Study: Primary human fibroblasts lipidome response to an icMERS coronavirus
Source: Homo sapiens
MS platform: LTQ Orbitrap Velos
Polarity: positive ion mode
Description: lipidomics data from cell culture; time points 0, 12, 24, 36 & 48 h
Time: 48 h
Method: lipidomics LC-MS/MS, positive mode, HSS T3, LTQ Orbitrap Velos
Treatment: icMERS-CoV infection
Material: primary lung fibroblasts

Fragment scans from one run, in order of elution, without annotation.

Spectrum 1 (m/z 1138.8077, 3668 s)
MZ,Height
632.7830,16
633.7623,34
634.7253,35
652.9307,4
795.8507,3
796.9254,7
958.9227,19
975.7929,4
976.8387,7
1120.9194,100

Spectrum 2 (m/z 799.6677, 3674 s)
MZ,Height
183.9860,100
184.9677,3
657.6919,7
658.6730,32
781.7271,15

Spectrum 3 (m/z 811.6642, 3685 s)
MZ,Height
184.0036,21
627.6524,19
628.6381,13
751.6649,100
752.5950,54
793.7294,4

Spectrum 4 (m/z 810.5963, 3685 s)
MZ,Height
124.9996,4
146.9817,82
184.0733,100
467.2531,5
605.5502,39
606.5530,3
627.5312,49
628.5365,4
751.5234,11
810.5980,3

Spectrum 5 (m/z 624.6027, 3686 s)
MZ,Height
147.0656,8
149.0448,43
207.0324,14
221.0843,100
225.0429,72
239.0949,41
281.0511,30
295.1029,29
299.0616,28
369.1215,8

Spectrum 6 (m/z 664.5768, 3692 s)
MZ,Height
341.3999,8
342.3766,15
343.3685,9
551.5088,5
552.4449,19
607.5148,15
608.5255,100
629.6868,14
646.7772,16
647.7057,40

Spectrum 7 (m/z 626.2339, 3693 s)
MZ,Height
149.0448,41
221.0843,100
222.0848,27
223.0809,39
225.0429,53
227.0393,21
239.0950,40
295.1030,48
296.1035,23
297.1004,39

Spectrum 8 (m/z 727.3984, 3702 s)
MZ,Height
340.0594,22
341.0828,12
342.0893,34
351.3664,100
352.3956,58
353.4131,76
602.5853,6
670.3816,6
708.7362,16
710.2303,92

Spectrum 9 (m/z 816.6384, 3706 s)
MZ,Height
183.9876,100
184.9500,25
185.9628,10
631.6624,6
757.6666,14
773.6797,2
798.8596,3

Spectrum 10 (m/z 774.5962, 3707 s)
MZ,Height
184.0305,100
184.9749,11
633.7007,31
650.7518,5
731.6628,4
756.7848,4

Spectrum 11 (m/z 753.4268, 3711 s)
MZ,Height
361.2753,24
362.3322,23
392.3284,100
393.3029,73
628.6326,49
629.6317,24
709.5988,74
710.6080,35
734.6558,13
735.7503,23

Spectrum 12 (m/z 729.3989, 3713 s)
MZ,Height
184.0575,23
339.3394,20
342.1128,20
353.4245,100
390.4479,65
669.5725,40
670.6140,23
685.8860,30
710.8459,44
712.1642,94
